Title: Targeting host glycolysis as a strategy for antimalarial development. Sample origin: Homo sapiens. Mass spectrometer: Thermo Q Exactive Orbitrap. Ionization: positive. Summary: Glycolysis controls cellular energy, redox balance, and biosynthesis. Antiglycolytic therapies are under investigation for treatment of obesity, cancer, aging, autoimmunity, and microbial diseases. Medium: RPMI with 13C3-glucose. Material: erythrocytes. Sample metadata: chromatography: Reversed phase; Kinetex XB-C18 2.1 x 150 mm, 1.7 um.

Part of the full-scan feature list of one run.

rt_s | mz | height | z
74 | 464.767 | 1.5e6 | -
74 | 142.030 | 1.4e6 | -
74 | 374.857 | 1.4e6 | -
74 | 374.606 | 1.4e6 | -
74 | 473.119 | 1.3e6 | -
74 | 129.013 | 1.2e6 | -
74 | 300.288 | 1.1e6 | -
74 | 213.142 | 1.0e6 | -
74 | 674.901 | 9.9e5 | -
74 | 779.609 | 8.9e5 | -
74 | 409.881 | 8.6e5 | -
74 | 325.505 | 8.5e5 | -
74 | 409.630 | 8.4e5 | -
74 | 168.020 | 7.6e5 | -
74 | 304.534 | 7.0e5 | -
74 | 121.084 | 5.2e5 | -
74 | 811.247 | 4.9e5 | -
74 | 322.100 | 4.8e5 | -
74 | 664.686 | 4.6e5 | -
74 | 714.726 | 4.5e5 | -
74 | 148.060 | 1.6e7 | -
74 | 376.259 | 6.2e6 | 1
74 | 789.467 | 2.7e6 | 1
74 | 398.241 | 2.4e6 | -
74 | 366.178 | 1.3e6 | 3
74 | 157.028 | 1.2e6 | -
74 | 762.080 | 7.6e5 | -
74 | 439.413 | 7.1e5 | -
74 | 439.213 | 5.3e5 | -
75 | 714.809 | 1.1e6 | -
75 | 225.010 | 1.0e6 | -
75 | 79.022 | 3.5e9 | -
75 | 81.018 | 1.7e8 | -
75 | 134.045 | 1.6e7 | -
75 | 88.040 | 2.6e6 | -
75 | 393.285 | 2.1e6 | 1
75 | 74.025 | 8.9e5 | -
75 | 209.956 | 7.8e5 | -
75 | 277.104 | 3.1e5 | -
76 | 116.035 | 1.3e6 | -
76 | 149.064 | 1.1e6 | -
76 | 427.095 | 1.0e6 | -
76 | 160.034 | 9.3e5 | -
76 | 252.108 | 3.6e5 | -
77 | 188.071 | 5.9e6 | 1
77 | 386.159 | 8.7e5 | -
77 | 511.075 | 6.3e5 | -
77 | 78.014 | 4.3e5 | -
77 | 146.060 | 4.2e5 | -
77 | 499.186 | 4.0e5 | -
77 | 137.503 | 3.9e5 | -
77 | 262.091 | 3.4e5 | -
77 | 148.057 | 2.2e5 | -
77 | 147.076 | 7.8e6 | -
77 | 205.097 | 3.8e6 | 1
77 | 120.048 | 2.1e6 | -
77 | 225.030 | 4.3e5 | -
77 | 355.066 | 4.3e5 | -
77 | 209.055 | 4.2e5 | -
77 | 516.163 | 4.0e5 | -
77 | 517.157 | 2.3e5 | -
77 | 156.039 | 2.1e5 | -
78 | 79.022 | 3.8e9 | -
78 | 140.068 | 2.3e6 | -
78 | 157.028 | 1.3e6 | -
78 | 157.046 | 6.4e5 | -
78 | 223.972 | 5.9e5 | -
79 | 81.018 | 2.0e8 | -
79 | 169.058 | 3.9e5 | -
79 | 206.063 | 1.2e6 | -
79 | 166.501 | 7.1e5 | -
79 | 189.531 | 5.3e5 | -
80 | 79.022 | 3.8e9 | -
80 | 157.042 | 1.3e6 | -
80 | 157.041 | 9.3e5 | -
80 | 203.052 | 8.9e5 | -
80 | 83.022 | 6.8e5 | -
80 | 217.044 | 4.9e5 | -
80 | 145.489 | 4.6e5 | -
80 | 127.513 | 3.6e5 | -
80 | 154.993 | 5.3e5 | -
80 | 144.489 | 4.8e5 | -
80 | 138.998 | 4.6e5 | -
81 | 176.008 | 3.0e6 | -
81 | 350.117 | 2.1e6 | 1
81 | 157.515 | 2.1e6 | -
81 | 145.985 | 1.0e6 | -
81 | 97.995 | 8.8e5 | -
81 | 81.029 | 6.1e5 | -
81 | 126.022 | 5.6e5 | -
81 | 165.501 | 5.1e5 | -
81 | 185.993 | 5.0e5 | -
81 | 167.000 | 4.6e5 | -
81 | 368.127 | 4.6e5 | -
81 | 215.958 | 3.8e5 | -
82 | 157.035 | 2.0e8 | 1
82 | 158.035 | 3.5e6 | -
82 | 79.015 | 2.9e6 | -
82 | 65.994 | 1.4e6 | -
82 | 285.100 | 1.2e6 | -
